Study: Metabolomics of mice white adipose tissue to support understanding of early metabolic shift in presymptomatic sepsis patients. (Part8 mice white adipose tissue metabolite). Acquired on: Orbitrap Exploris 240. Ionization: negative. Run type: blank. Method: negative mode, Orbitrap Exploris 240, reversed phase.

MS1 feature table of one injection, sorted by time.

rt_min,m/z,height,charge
7.82,602.765,2.4e4,-
7.83,239.060,1.1e5,-
7.83,321.982,1.0e5,-
7.83,338.984,9.3e4,-
7.83,433.965,8.5e4,-
7.83,386.931,8.2e4,-
7.83,260.917,4.6e4,-
7.83,617.768,4.1e4,-
7.83,756.740,3.4e4,-
7.83,147.939,3.2e4,-
7.83,214.926,2.9e4,-
7.83,483.792,2.5e4,-
7.84,358.841,5.4e4,-
7.84,452.923,5.1e4,-
7.84,355.158,4.3e4,-
7.84,318.798,3.7e4,-
7.84,860.679,3.4e4,-
7.84,520.911,2.8e4,-
7.84,557.813,2.3e4,-
7.85,229.144,1.1e5,-
7.85,598.779,3.3e4,-
7.85,477.778,2.7e4,-
7.85,141.868,2.6e4,-
7.86,744.784,4.9e4,-
7.86,349.903,4.2e4,-
7.86,474.192,3.3e4,-
7.86,552.777,2.8e4,-
7.86,221.940,2.5e4,-
7.88,462.877,1.1e5,-
7.88,610.810,4.9e4,-
7.88,100.953,3.1e4,-
7.88,778.712,2.7e4,-
7.89,474.781,3.6e4,-
7.89,179.903,3.2e4,-
7.89,217.872,2.7e4,-
7.89,293.178,2.4e4,-
7.90,315.182,1.0e5,-
7.90,324.908,3.7e4,-
7.90,480.811,2.9e4,-
7.90,130.984,2.7e4,-
7.90,302.874,2.4e4,-
7.91,87.925,3.0e4,-
7.91,404.954,2.8e4,-
7.92,132.923,2.8e4,-
7.93,163.897,8.3e4,-
7.93,200.859,5.4e4,-
7.93,341.179,4.5e4,-
7.93,83.931,4.3e4,-
7.93,165.844,4.0e4,-
7.93,203.074,3.1e4,-
7.93,223.951,2.9e4,-
7.94,396.891,9.0e4,-
7.94,241.914,7.4e4,-
7.94,121.904,6.2e4,-
7.94,198.932,5.1e4,-
7.94,386.859,3.7e4,-
7.94,158.939,3.7e4,-
7.94,212.921,3.7e4,-
7.94,678.797,3.2e4,-
7.94,227.901,2.5e4,-
7.95,219.950,7.0e4,-
7.95,624.754,4.5e4,-
7.95,541.824,4.5e4,-
7.95,407.879,3.3e4,-
7.95,673.742,2.9e4,-
7.96,620.764,1.1e5,-
7.96,239.067,8.9e4,-
7.96,330.899,3.6e4,-
7.96,538.826,3.6e4,-
7.96,582.881,3.0e4,-
7.96,305.870,3.0e4,-
7.96,256.921,2.8e4,-
7.96,136.906,2.6e4,-
7.97,418.041,8.8e4,-
7.97,430.066,7.2e4,-
7.97,375.843,6.2e4,-
7.97,236.105,3.8e4,-
7.97,579.810,2.7e4,-
7.99,155.897,4.4e4,-
7.99,660.824,4.0e4,-
7.99,475.994,3.5e4,-
7.99,256.868,3.4e4,-
7.99,318.872,2.8e4,-
7.99,141.936,2.6e4,-
7.99,215.861,2.5e4,-
7.99,187.873,2.5e4,-
8.00,435.206,9.1e4,-
8.00,164.836,5.6e4,-
8.00,147.942,3.3e4,-
8.00,89.941,3.1e4,-
8.00,221.842,3.0e4,-
8.00,149.004,2.8e4,-
8.01,102.934,6.6e4,-
8.01,306.908,3.4e4,-
8.01,251.938,3.1e4,-
8.01,486.973,2.7e4,-
8.01,477.778,2.6e4,-
8.01,488.808,2.5e4,-
8.02,117.000,3.3e4,-
8.02,305.910,3.2e4,-
8.02,324.846,2.4e4,-
8.03,420.137,5.8e4,-
8.03,437.222,4.7e4,-
8.03,793.691,4.1e4,-
8.03,308.864,3.8e4,-
8.03,576.862,3.4e4,-
8.03,265.877,2.5e4,-
8.03,105.017,2.3e4,-
8.04,102.934,6.5e4,-
8.04,426.829,4.3e4,-
8.04,148.939,3.1e4,-
8.04,330.886,2.6e4,-
8.05,194.082,7.9e4,-
8.05,219.951,7.5e4,-
8.05,669.749,3.8e4,-
8.05,266.897,2.9e4,-
8.05,259.919,2.6e4,-
8.05,130.875,2.4e4,-
8.06,328.904,7.4e4,-
8.06,406.847,6.0e4,-
8.06,186.114,3.0e4,-
8.06,517.779,2.9e4,-
8.06,410.864,2.8e4,-
8.07,343.893,3.8e4,-
8.07,221.940,2.8e4,-
8.08,489.825,3.9e4,-
8.08,690.750,3.8e4,-
8.08,100.953,3.2e4,-
8.08,288.936,3.1e4,-
8.08,302.874,2.7e4,-
8.09,487.994,1.0e5,-
8.09,601.324,8.8e4,-
8.09,435.206,7.2e4,-
8.09,270.971,4.2e4,-
8.09,342.854,3.9e4,-
8.09,860.677,3.1e4,-
8.11,102.934,8.0e4,-
8.11,171.947,4.8e4,-
8.11,114.949,4.1e4,-
8.11,127.942,3.9e4,-
8.11,260.902,2.6e4,-
8.11,222.841,2.4e4,-
8.12,362.049,1.0e5,-
8.12,382.012,9.4e4,-
8.12,338.023,8.8e4,-
8.12,394.085,7.5e4,-
8.12,530.866,6.7e4,-
8.12,257.919,5.0e4,-
8.12,325.997,5.0e4,-
8.12,309.172,4.5e4,-
8.12,104.929,4.3e4,-
8.12,410.812,4.0e4,-
8.12,186.934,3.2e4,-
8.12,778.710,3.0e4,-
8.12,159.008,2.6e4,-
8.12,136.906,2.4e4,-
8.13,275.906,8.0e4,-
8.13,359.032,5.6e4,-
8.13,294.880,5.0e4,-
8.13,278.890,4.5e4,-
8.13,436.132,4.1e4,-
8.13,186.888,3.1e4,-
8.13,327.994,2.7e4,-
8.13,218.952,2.6e4,-
8.14,457.312,1.1e5,-
8.14,226.900,8.1e4,-
8.14,676.797,7.3e4,-
8.14,556.228,6.4e4,-
8.14,556.817,4.2e4,-
8.14,598.779,3.7e4,-
8.14,233.890,3.4e4,-
8.14,522.776,2.4e4,-
8.15,121.923,4.2e4,-
8.15,147.939,3.9e4,-
8.15,327.906,3.5e4,-
8.15,474.193,3.1e4,-
8.15,608.735,3.0e4,-
8.15,209.929,2.9e4,-
8.15,766.695,2.5e4,-
8.16,199.900,4.7e4,-
8.16,464.803,4.1e4,-
8.16,236.920,2.7e4,-
8.16,340.203,2.4e4,-
8.17,474.781,4.4e4,-
8.17,119.033,3.7e4,-
8.17,146.884,3.1e4,-
8.17,134.988,2.7e4,-
8.17,284.878,2.6e4,-
8.17,538.801,2.5e4,-
8.18,263.866,3.5e4,-
8.18,325.907,3.5e4,-
8.18,519.778,3.5e4,-
8.18,141.868,3.3e4,-
8.18,314.848,3.3e4,-
8.18,403.849,3.0e4,-
8.18,520.910,2.8e4,-
8.18,472.812,2.5e4,-
8.18,692.743,2.4e4,-
8.19,302.912,5.0e4,-
8.19,189.889,4.2e4,-
